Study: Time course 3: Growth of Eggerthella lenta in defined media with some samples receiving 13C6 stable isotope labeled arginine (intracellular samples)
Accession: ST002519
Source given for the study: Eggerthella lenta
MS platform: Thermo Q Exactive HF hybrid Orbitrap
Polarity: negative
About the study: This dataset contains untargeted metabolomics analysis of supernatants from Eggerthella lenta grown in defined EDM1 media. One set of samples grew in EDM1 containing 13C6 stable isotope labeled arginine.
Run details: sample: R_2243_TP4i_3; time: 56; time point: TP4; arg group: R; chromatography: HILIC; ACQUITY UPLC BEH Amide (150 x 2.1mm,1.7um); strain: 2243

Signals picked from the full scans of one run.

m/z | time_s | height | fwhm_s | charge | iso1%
116.9969 | 680 | 1.2e4 | 18 | - | -
130.0510 | 680 | 1.3e5 | 4 | - | -
118.0510 | 680 | 1.3e5 | 11 | - | -
129.0558 | 680 | 1.0e5 | 5 | - | -
87.0088 | 680 | 4.1e4 | 57 | - | -
91.0005 | 684 | 2.1e4 | 6 | - | -
111.0201 | 687 | 1.4e5 | 7 | - | -
129.0557 | 687 | 1.1e5 | 3 | - | -
91.0055 | 687 | 3.1e4 | 10 | - | -
96.9714 | 687 | 1.5e4 | 14 | - | -
130.0510 | 688 | 1.5e5 | 10 | - | -
98.0248 | 688 | 8.2e4 | 26 | - | -
87.0088 | 688 | 4.1e4 | 6 | - | -
91.0204 | 688 | 3.3e4 | 6 | - | -
91.0193 | 690 | 4.5e4 | 7 | - | -
90.9889 | 690 | 1.9e4 | 9 | - | -
111.0200 | 691 | 1.2e5 | 3 | - | -
146.9687 | 693 | 1.4e4 | 14 | - | -
111.0201 | 695 | 1.4e5 | 6 | - | -
146.9613 | 696 | 1.2e4 | 22 | - | -
98.9069 | 698 | 1.9e4 | 27 | - | -
152.9786 | 700 | 3.7e4 | 30 | - | -
130.0510 | 701 | 1.5e5 | 11 | - | -
98.0248 | 701 | 8.4e4 | 7 | - | -
87.0088 | 701 | 5.0e4 | 28 | - | -
228.9603 | 702 | 3.6e4 | 30 | - | -
111.0201 | 703 | 1.5e5 | 9 | - | -
129.0558 | 703 | 1.3e5 | 10 | - | -
129.9758 | 703 | 7.2e4 | 79 | - | -
91.0004 | 703 | 1.7e4 | 15 | - | -
90.9876 | 705 | 4.7e4 | 19 | - | -
212.0202 | 705 | 1.4e4 | 18 | - | -
118.0511 | 705 | 1.1e5 | 6 | - | -
91.0203 | 705 | 4.3e4 | 6 | - | -
154.9743 | 707 | 2.0e4 | 26 | - | -
130.0510 | 708 | 1.5e5 | 6 | - | -
111.0201 | 708 | 1.4e5 | 7 | - | -
118.0510 | 708 | 1.3e5 | 7 | - | -
131.0714 | 708 | 4.0e4 | 64 | - | -
207.9762 | 708 | 2.0e4 | 23 | - | -
150.9829 | 708 | 1.5e4 | 19 | - | -
129.0558 | 711 | 1.2e5 | 6 | - | -
91.0202 | 713 | 4.5e4 | 5 | - | -
61.9976 | 713 | 2.2e4 | 5 | - | -
146.9998 | 713 | 1.7e4 | 3 | - | -
117.0434 | 713 | 1.3e4 | 3 | - | -
130.0510 | 717 | 1.4e5 | 10 | - | -
